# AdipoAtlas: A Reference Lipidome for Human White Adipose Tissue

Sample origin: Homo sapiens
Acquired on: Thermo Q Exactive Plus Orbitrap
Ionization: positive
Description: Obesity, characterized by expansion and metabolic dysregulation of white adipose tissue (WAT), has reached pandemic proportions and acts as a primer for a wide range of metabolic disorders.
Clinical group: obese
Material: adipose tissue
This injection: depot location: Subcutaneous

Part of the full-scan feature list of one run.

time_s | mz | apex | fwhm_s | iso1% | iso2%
177 | 216.086 | 2.8e6 | 106 | - | -
178 | 244.227 | 3.7e5 | 6 | - | -
178 | 152.107 | 9.7e5 | 5 | 11 | -
179 | 318.279 | 1.6e6 | 5 | 22 | -
180 | 374.263 | 3.5e5 | 6 | - | -
182 | 464.209 | 9.2e5 | 8 | 32 | -
182 | 206.140 | 4.1e5 | 4 | - | -
182 | 284.222 | 5.1e5 | 33 | - | -
182 | 214.095 | 2.8e5 | 8 | - | -
183 | 362.759 | 5.7e5 | 6 | 51 | -
184 | 242.175 | 6.0e5 | 6 | 41 | -
184 | 357.698 | 3.3e5 | 9 | - | -
185 | 360.207 | 4.1e5 | 12 | - | -
185 | 693.410 | 7.3e5 | 10 | - | -
186 | 346.707 | 1.4e6 | 10 | 8 | -
187 | 692.407 | 1.9e6 | 10 | - | -
187 | 153.114 | 1.3e6 | 4 | - | -
187 | 165.114 | 1.0e6 | 4 | - | -
187 | 337.701 | 5.4e5 | 17 | 30 | -
187 | 697.362 | 2.3e5 | 10 | 47 | -
187 | 369.222 | 1.2e6 | 18 | 28 | -
187 | 355.722 | 1.2e6 | 10 | - | -
187 | 741.388 | 5.1e5 | 16 | 34 | -
187 | 318.196 | 5.1e5 | 13 | - | -
187 | 249.031 | 4.5e5 | 11 | - | -
187 | 347.209 | 4.4e5 | 10 | - | -
187 | 189.994 | 4.0e5 | 10 | - | -
187 | 217.120 | 3.8e5 | 4 | - | -
187 | 233.151 | 2.3e5 | 6 | - | -
188 | 313.210 | 3.7e5 | 7 | - | -
188 | 337.170 | 3.6e5 | 13 | 33 | -
188 | 304.696 | 3.1e5 | 7 | - | -
188 | 226.015 | 2.8e5 | 10 | - | -
188 | 387.698 | 2.3e5 | 12 | - | -
189 | 379.711 | 1.0e6 | 18 | 10 | -
189 | 335.725 | 2.4e6 | 17 | - | -
189 | 560.303 | 1.2e6 | 5 | 28 | -
189 | 405.196 | 1.1e6 | 19 | - | -
189 | 657.367 | 4.2e5 | 16 | 39 | -
189 | 613.341 | 3.4e5 | 6 | 35 | -
189 | 379.180 | 2.5e5 | 19 | 57 | -
189 | 262.238 | 2.4e5 | 9 | - | -
190 | 550.629 | 2.9e6 | 6 | 38 | 9
190 | 231.021 | 4.2e5 | 7 | - | -
190 | 378.738 | 2.8e5 | 13 | - | -
191 | 214.084 | 3.2e5 | 7 | - | -
191 | 380.213 | 4.0e5 | 17 | - | -
192 | 158.973 | 2.5e6 | 32 | - | -
192 | 383.214 | 2.3e6 | 20 | - | -
192 | 323.182 | 2.4e6 | 19 | 15 | -
192 | 221.170 | 2.3e6 | 6 | 26 | -
192 | 522.598 | 1.2e6 | 5 | 39 | 9
192 | 400.358 | 8.5e5 | 18 | - | -
193 | 441.333 | 4.1e5 | 7 | 33 | -
193 | 280.176 | 4.3e5 | 19 | - | -
194 | 290.248 | 1.7e6 | 5 | 19 | -
194 | 399.247 | 4.6e5 | 8 | - | -
194 | 494.567 | 3.8e5 | 5 | - | -
194 | 854.576 | 3.4e5 | 37 | - | -
194 | 401.361 | 2.7e5 | 18 | - | -
195 | 244.264 | 5.8e5 | 5 | 15 | -
195 | 228.232 | 5.5e5 | 7 | 16 | -
195 | 384.217 | 3.4e5 | 19 | - | -
195 | 302.197 | 2.5e6 | 6 | 17 | -
195 | 444.263 | 2.4e5 | 16 | - | -
197 | 270.316 | 5.6e5 | 7 | 26 | -
197 | 266.192 | 5.2e5 | 6 | 24 | -
197 | 203.139 | 3.7e5 | 11 | - | -
197 | 214.095 | 3.1e5 | 17 | - | -
197 | 214.085 | 4.3e5 | 14 | - | -
198 | 462.343 | 3.7e5 | 12 | - | -
198 | 343.332 | 3.1e5 | 6 | - | -
199 | 421.260 | 5.5e5 | 34 | - | -
199 | 480.354 | 4.6e5 | 8 | 28 | -
200 | 151.098 | 1.5e6 | 8 | - | -
200 | 165.114 | 1.0e6 | 7 | - | -
200 | 163.098 | 1.0e6 | 6 | - | -
200 | 178.109 | 6.9e5 | 8 | - | -
200 | 190.109 | 6.2e5 | 5 | - | -
200 | 368.425 | 4.8e5 | 5 | 28 | -
200 | 176.093 | 4.8e5 | 6 | - | -
200 | 167.093 | 3.0e5 | 8 | - | -
200 | 175.098 | 2.9e5 | 3 | - | -
200 | 206.140 | 2.8e5 | 6 | - | -
201 | 244.227 | 3.2e5 | 11 | - | -
201 | 421.761 | 2.6e5 | 12 | - | -
201 | 518.256 | 2.5e5 | 6 | 34 | -
201 | 167.129 | 4.9e5 | 12 | - | -
202 | 172.097 | 2.4e5 | 17 | - | -
204 | 206.175 | 1.5e6 | 7 | - | -
205 | 184.170 | 6.0e5 | 6 | - | -
206 | 659.947 | 3.1e5 | 34 | - | -
206 | 214.085 | 3.6e5 | 12 | - | -
206 | 160.987 | 2.5e5 | 26 | - | -
207 | 234.207 | 3.5e5 | 9 | - | -
207 | 614.424 | 3.1e5 | 12 | - | -
207 | 165.077 | 3.0e5 | 3 | - | -
207 | 165.966 | 2.4e5 | 48 | - | -
208 | 286.311 | 2.5e5 | 7 | - | -
208 | 452.322 | 1.6e6 | 9 | 23 | -
208 | 457.278 | 7.8e5 | 8 | 29 | -
208 | 504.240 | 3.8e5 | 6 | - | -
208 | 268.191 | 3.6e5 | 6 | - | -
208 | 199.006 | 2.4e5 | 19 | - | -
209 | 280.191 | 6.5e5 | 6 | 19 | -
209 | 185.059 | 4.2e5 | 37 | - | -
209 | 174.957 | 2.9e5 | 52 | - | -
209 | 201.976 | 2.9e5 | 51 | - | -
209 | 341.255 | 7.7e5 | 9 | - | -
209 | 284.295 | 7.4e5 | 6 | 20 | -
209 | 163.969 | 3.0e5 | 56 | - | -
210 | 161.968 | 1.1e6 | 58 | - | -
210 | 202.014 | 2.9e5 | 31 | - | -
210 | 203.070 | 2.6e5 | 30 | - | -
210 | 158.973 | 2.8e6 | 28 | 6 | -
210 | 517.412 | 2.6e5 | 5 | 34 | -
211 | 153.114 | 1.2e6 | 4 | - | -
211 | 167.129 | 3.7e5 | 4 | - | -
211 | 599.748 | 2.4e5 | 16 | - | -
212 | 200.005 | 2.2e6 | 48 | - | -
212 | 184.003 | 3.1e5 | 32 | - | -
212 | 198.997 | 2.5e5 | 12 | - | -
212 | 637.469 | 2.3e5 | 9 | - | -
213 | 648.381 | 3.7e5 | 34 | - | -
213 | 322.957 | 2.9e5 | 34 | - | -
213 | 206.992 | 2.3e5 | 30 | - | -
214 | 177.981 | 1.9e6 | 59 | - | -
214 | 490.224 | 4.0e5 | 5 | 44 | -
214 | 297.942 | 2.9e5 | 31 | - | -
214 | 360.207 | 2.9e5 | 5 | - | -
214 | 201.072 | 1.7e6 | 52 | - | -
214 | 214.084 | 3.9e5 | 3 | - | -
214 | 327.713 | 2.5e5 | 7 | - | -
215 | 151.098 | 1.2e6 | 5 | - | -
215 | 163.098 | 9.1e5 | 3 | - | -
215 | 178.109 | 5.2e5 | 3 | - | -
215 | 192.125 | 4.7e5 | 5 | - | -
215 | 190.109 | 4.5e5 | 3 | - | -
215 | 645.430 | 1.2e6 | 56 | 65 | -
215 | 318.196 | 4.1e5 | 10 | - | -
215 | 315.964 | 4.1e5 | 33 | - | -
215 | 899.104 | 3.5e5 | 16 | - | -
215 | 694.466 | 3.1e5 | 24 | - | -
215 | 633.892 | 2.7e5 | 20 | - | -
216 | 228.232 | 1.4e6 | 6 | 17 | -
216 | 667.945 | 8.9e5 | 44 | - | -
216 | 605.414 | 5.6e5 | 25 | - | -
216 | 205.039 | 2.7e5 | 44 | - | -
217 | 199.006 | 2.5e5 | 13 | - | -
217 | 217.050 | 1.3e6 | 34 | - | -
218 | 282.207 | 3.1e5 | 33 | - | -
218 | 388.394 | 6.9e5 | 5 | 30 | -
218 | 605.080 | 4.7e5 | 19 | - | -
218 | 297.991 | 3.3e5 | 25 | - | -
218 | 180.978 | 3.1e5 | 36 | - | -
218 | 629.434 | 3.1e5 | 21 | - | -
219 | 184.063 | 4.1e5 | 43 | - | -
219 | 668.446 | 4.0e5 | 20 | - | -
219 | 890.605 | 2.7e5 | 18 | 48 | -
219 | 617.399 | 2.6e5 | 8 | 68 | -
219 | 898.603 | 2.7e5 | 21 | - | -
220 | 219.175 | 2.2e6 | 8 | - | -
220 | 681.960 | 3.7e5 | 39 | 58 | -
220 | 328.321 | 2.8e5 | 6 | - | -
220 | 308.222 | 2.5e5 | 6 | - | -
221 | 638.777 | 2.8e5 | 9 | - | -
221 | 694.968 | 2.8e5 | 17 | - | -
221 | 348.723 | 2.9e6 | 24 | 9 | -
221 | 401.724 | 9.1e5 | 11 | - | -
221 | 391.235 | 6.7e5 | 25 | 32 | -
221 | 300.148 | 5.3e5 | 6 | - | -
221 | 356.389 | 5.1e5 | 5 | 26 | -
221 | 666.391 | 4.7e5 | 77 | - | -
221 | 214.084 | 4.0e5 | 13 | - | -
221 | 220.178 | 3.4e5 | 8 | - | -
221 | 396.259 | 3.3e5 | 8 | - | -
222 | 340.209 | 3.0e5 | 9 | - | -
222 | 605.749 | 2.8e5 | 25 | - | -
222 | 475.326 | 2.4e5 | 29 | - | -
223 | 696.438 | 2.8e6 | 22 | 39 | -
223 | 367.208 | 2.4e6 | 15 | - | -
223 | 780.459 | 2.4e6 | 23 | 43 | -
223 | 790.505 | 7.2e5 | 9 | 49 | -
223 | 395.757 | 7.0e5 | 7 | - | -
223 | 394.749 | 5.3e5 | 7 | 43 | -
223 | 710.417 | 5.2e5 | 36 | - | -
223 | 620.090 | 4.2e5 | 25 | - | -
223 | 806.607 | 4.0e5 | 7 | 44 | -
223 | 785.415 | 3.5e5 | 7 | 48 | -
223 | 701.393 | 2.7e5 | 8 | - | -
223 | 390.733 | 1.8e6 | 25 | - | -
223 | 453.344 | 1.3e6 | 16 | - | -
223 | 349.224 | 9.9e5 | 23 | 27 | -
223 | 449.222 | 8.6e5 | 15 | 26 | -
223 | 359.714 | 6.7e5 | 15 | - | -
223 | 770.525 | 5.9e5 | 6 | 80 | -
223 | 773.529 | 5.2e5 | 11 | - | -
223 | 788.489 | 4.2e5 | 9 | 57 | -
223 | 762.544 | 4.1e5 | 9 | 60 | -
224 | 667.443 | 1.3e6 | 51 | - | -
224 | 782.596 | 3.7e5 | 10 | - | -
224 | 769.517 | 2.8e5 | 8 | 122 | -
224 | 155.129 | 2.3e5 | 7 | - | -
225 | 170.118 | 3.2e5 | 9 | - | -
225 | 772.525 | 1.0e6 | 12 | - | -
225 | 755.567 | 8.0e5 | 9 | - | -
225 | 270.316 | 3.9e5 | 5 | - | -
225 | 368.211 | 3.8e5 | 15 | - | -
225 | 244.264 | 3.2e5 | 6 | - | -
226 | 454.347 | 3.4e5 | 13 | - | -
226 | 324.202 | 2.7e5 | 10 | - | -
226 | 221.170 | 1.6e6 | 7 | 28 | -
226 | 242.284 | 4.1e5 | 5 | - | -
226 | 400.751 | 3.2e5 | 24 | - | -
226 | 920.616 | 2.7e5 | 23 | - | -
227 | 214.085 | 3.8e5 | 4 | - | -
228 | 427.240 | 2.1e6 | 15 | 21 | -
228 | 163.098 | 9.3e5 | 3 | - | -
228 | 766.575 | 5.6e5 | 10 | 43 | -
228 | 629.099 | 4.3e5 | 14 | - | -
228 | 530.288 | 3.7e5 | 12 | 37 | -
228 | 402.226 | 3.7e5 | 15 | - | -
228 | 382.243 | 3.4e5 | 9 | - | -
228 | 782.465 | 3.1e5 | 13 | - | -
228 | 638.443 | 2.4e5 | 4 | - | -
228 | 780.591 | 2.4e6 | 11 | 53 | -
228 | 746.510 | 2.2e6 | 8 | 49 | -
228 | 230.248 | 2.1e6 | 6 | 15 | -
228 | 764.560 | 5.3e5 | 10 | - | -
228 | 756.509 | 4.3e5 | 7 | 98 | -
228 | 484.283 | 3.6e5 | 7 | - | -
228 | 318.316 | 2.9e5 | 5 | - | -
228 | 199.006 | 2.4e5 | 5 | - | -
228 | 899.606 | 2.4e5 | 19 | - | -
229 | 762.473 | 1.0e6 | 8 | 37 | -
229 | 744.003 | 4.2e5 | 5 | - | -
229 | 619.755 | 4.0e5 | 10 | - | -
229 | 736.528 | 4.0e5 | 10 | 55 | -
229 | 214.095 | 3.2e5 | 18 | - | -
229 | 360.215 | 3.0e5 | 4 | - | -
229 | 502.293 | 2.9e5 | 8 | 26 | -
229 | 158.027 | 2.7e6 | 3 | - | -
230 | 226.253 | 2.7e5 | 12 | - | -
231 | 381.741 | 6.4e5 | 9 | 14 | -
231 | 524.380 | 6.1e5 | 8 | 34 | -
231 | 724.494 | 3.5e5 | 6 | - | -
231 | 623.417 | 3.4e5 | 4 | - | -
231 | 256.264 | 3.1e5 | 14 | - | -
231 | 765.562 | 3.0e5 | 7 | - | -
231 | 921.117 | 2.7e5 | 12 | - | -
231 | 620.424 | 2.5e5 | 22 | - | -
231 | 199.039 | 2.8e6 | 3 | - | -
231 | 792.554 | 1.9e6 | 8 | 53 | -
231 | 791.541 | 6.5e5 | 5 | - | -
231 | 681.459 | 6.1e5 | 29 | - | -
231 | 771.562 | 4.6e5 | 7 | - | -
231 | 743.501 | 4.4e5 | 8 | 50 | -
231 | 654.932 | 3.6e5 | 7 | - | -
231 | 659.482 | 3.5e5 | 4 | - | -
231 | 710.512 | 3.2e5 | 8 | 42 | -
231 | 758.520 | 2.7e5 | 9 | 47 | -
231 | 614.424 | 2.4e5 | 8 | - | -
231 | 788.521 | 2.4e5 | 8 | - | -
232 | 277.191 | 1.2e6 | 5 | 19 | -
232 | 766.016 | 3.9e5 | 5 | - | -
232 | 443.775 | 2.3e5 | 12 | - | -
232 | 409.711 | 2.3e5 | 11 | - | -
233 | 256.275 | 3.8e5 | 5 | - | -
234 | 764.523 | 2.4e6 | 8 | 41 | -
234 | 794.570 | 1.5e6 | 10 | 44 | -
234 | 790.537 | 1.3e6 | 9 | - | -
234 | 756.592 | 5.2e5 | 10 | 57 | -
234 | 716.480 | 3.9e5 | 11 | - | -
234 | 403.754 | 3.1e5 | 11 | 47 | -
234 | 806.500 | 3.0e5 | 8 | 56 | -
234 | 782.607 | 2.5e5 | 13 | 74 | -
235 | 754.575 | 2.2e6 | 12 | 55 | -
235 | 796.586 | 9.8e5 | 8 | 49 | -
235 | 443.273 | 3.9e5 | 9 | - | -
235 | 425.447 | 3.9e5 | 6 | 38 | -
235 | 754.538 | 3.7e5 | 7 | 48 | -
235 | 366.218 | 3.7e5 | 5 | - | -
235 | 339.159 | 2.7e5 | 4 | - | -
235 | 698.444 | 2.6e5 | 22 | - | -
235 | 762.504 | 2.4e5 | 9 | - | -
235 | 201.002 | 2.6e5 | 7 | - | -
236 | 716.981 | 3.0e5 | 23 | - | -
236 | 340.209 | 3.1e5 | 7 | - | -
237 | 161.968 | 1.1e6 | 7 | - | -
237 | 738.507 | 4.9e5 | 10 | 35 | -
237 | 496.348 | 1.4e6 | 8 | 32 | -
237 | 714.544 | 7.5e5 | 10 | 46 | -
237 | 716.559 | 7.4e5 | 13 | - | -
237 | 276.269 | 3.5e5 | 5 | - | -
237 | 346.707 | 3.4e5 | 12 | - | -
238 | 321.290 | 1.9e6 | 5 | 22 | -
238 | 501.304 | 3.1e5 | 8 | - | -
238 | 202.217 | 4.5e5 | 6 | - | -
238 | 186.222 | 3.9e5 | 5 | - | -
239 | 228.244 | 5.8e5 | 5 | - | -
239 | 355.722 | 2.6e5 | 12 | - | -
239 | 688.528 | 2.5e5 | 9 | - | -
239 | 698.512 | 6.9e5 | 8 | - | -
239 | 346.253 | 4.4e5 | 6 | 30 | -
239 | 717.563 | 3.6e5 | 11 | - | -
240 | 771.574 | 8.8e5 | 10 | - | -
241 | 340.394 | 1.3e6 | 5 | 25 | -
241 | 239.212 | 9.8e5 | 5 | 18 | -
241 | 193.071 | 5.8e5 | 10 | - | -
241 | 346.311 | 2.3e5 | 8 | - | -
241 | 355.220 | 7.0e5 | 15 | - | -
241 | 316.212 | 6.9e5 | 5 | - | -
241 | 758.607 | 3.2e5 | 18 | - | -
242 | 674.512 | 1.7e6 | 10 | 43 | -
242 | 770.571 | 1.7e6 | 10 | - | -
242 | 209.201 | 1.2e6 | 5 | 17 | -
242 | 699.516 | 3.3e5 | 7 | - | -
242 | 705.552 | 2.5e5 | 10 | - | -
242 | 748.576 | 1.1e6 | 13 | 21 | -
242 | 306.279 | 9.0e5 | 5 | 21 | -
242 | 772.587 | 4.3e5 | 11 | 56 | -
242 | 268.275 | 3.8e5 | 4 | - | -
242 | 692.407 | 3.3e5 | 12 | 37 | -
242 | 488.289 | 2.7e5 | 39 | - | -
243 | 210.097 | 8.7e5 | 9 | - | -
243 | 219.018 | 6.4e5 | 10 | - | -
244 | 215.053 | 3.6e5 | 8 | - | -
244 | 214.096 | 2.6e5 | 7 | - | -
244 | 250.180 | 2.9e6 | 5 | 16 | -
245 | 214.085 | 4.1e5 | 15 | - | -
245 | 754.443 | 4.4e5 | 31 | - | -
245 | 732.555 | 4.4e5 | 10 | - | -
245 | 391.754 | 3.5e5 | 13 | - | -
245 | 730.540 | 2.8e5 | 8 | - | -
245 | 198.997 | 2.7e5 | 11 | - | -
246 | 312.363 | 2.2e6 | 5 | 24 | -
246 | 654.430 | 1.1e6 | 47 | - | -
246 | 774.602 | 2.7e5 | 12 | - | -
246 | 639.412 | 2.6e5 | 6 | - | -
247 | 158.973 | 2.6e6 | 26 | - | -
247 | 643.774 | 2.8e5 | 27 | - | -
247 | 711.567 | 1.9e6 | 11 | 40 | 10
247 | 369.384 | 1.2e6 | 6 | 22 | -
247 | 703.472 | 5.5e5 | 33 | 43 | -
247 | 676.529 | 4.6e5 | 14 | 45 | -
248 | 714.507 | 4.9e5 | 10 | 39 | -
248 | 200.237 | 2.4e5 | 5 | - | -
249 | 336.290 | 2.3e6 | 5 | 23 | -
249 | 690.507 | 1.3e6 | 9 | 44 | -
249 | 265.128 | 6.2e5 | 10 | - | -
249 | 378.747 | 2.7e5 | 16 | - | -
249 | 151.098 | 8.4e5 | 3 | - | -
249 | 153.114 | 7.6e5 | 6 | - | -
249 | 165.114 | 4.8e5 | 6 | - | -
249 | 178.109 | 4.3e5 | 5 | - | -
249 | 283.158 | 3.7e5 | 10 | - | -
249 | 199.006 | 2.9e5 | 10 | - | -
249 | 190.109 | 2.7e5 | 10 | - | -
249 | 270.316 | 2.7e5 | 7 | - | -
250 | 176.023 | 2.2e6 | 17 | - | -
250 | 392.762 | 2.4e5 | 21 | - | -
250 | 163.098 | 5.2e5 | 6 | - | -
250 | 174.186 | 3.5e5 | 6 | - | -
250 | 167.129 | 3.1e5 | 5 | - | -
251 | 287.110 | 1.1e6 | 10 | - | -
251 | 198.997 | 2.5e5 | 12 | - | -
251 | 282.155 | 2.7e6 | 10 | - | -
251 | 285.335 | 8.2e5 | 6 | - | -
251 | 634.765 | 4.1e5 | 15 | - | -
251 | 825.489 | 4.1e5 | 21 | 28 | -
252 | 318.280 | 2.8e5 | 6 | - | -
252 | 681.495 | 2.5e5 | 17 | 82 | -
252 | 310.186 | 2.7e5 | 9 | - | -
253 | 824.485 | 9.3e5 | 23 | - | -
253 | 704.561 | 4.2e5 | 12 | 55 | -
253 | 596.437 | 4.2e5 | 6 | 29 | -
253 | 692.524 | 3.5e5 | 12 | 48 | -
253 | 635.100 | 2.9e5 | 11 | - | -
253 | 198.997 | 2.9e5 | 7 | - | -
253 | 689.456 | 1.4e6 | 42 | - | -
254 | 676.945 | 4.2e5 | 40 | - | -
254 | 703.973 | 4.1e5 | 46 | - | -
254 | 365.244 | 6.2e5 | 7 | 26 | -
254 | 214.084 | 4.0e5 | 9 | - | -
254 | 644.109 | 3.2e5 | 9 | - | -
254 | 341.353 | 3.0e5 | 6 | - | -
254 | 201.002 | 2.4e5 | 40 | - | -
255 | 738.994 | 3.0e5 | 22 | - | -
255 | 675.942 | 2.7e6 | 45 | - | -
255 | 256.300 | 3.8e5 | 7 | - | -
255 | 412.237 | 3.5e5 | 13 | - | -
255 | 342.373 | 2.3e5 | 4 | - | -
256 | 689.958 | 1.1e6 | 42 | - | -
256 | 377.726 | 2.6e5 | 40 | - | -
258 | 411.234 | 1.9e6 | 12 | - | -
258 | 690.459 | 5.8e5 | 32 | - | -
258 | 382.229 | 2.3e5 | 21 | - | -
258 | 291.207 | 1.2e6 | 5 | 22 | -
258 | 302.196 | 9.1e5 | 19 | 17 | -
258 | 493.249 | 7.5e5 | 12 | - | -
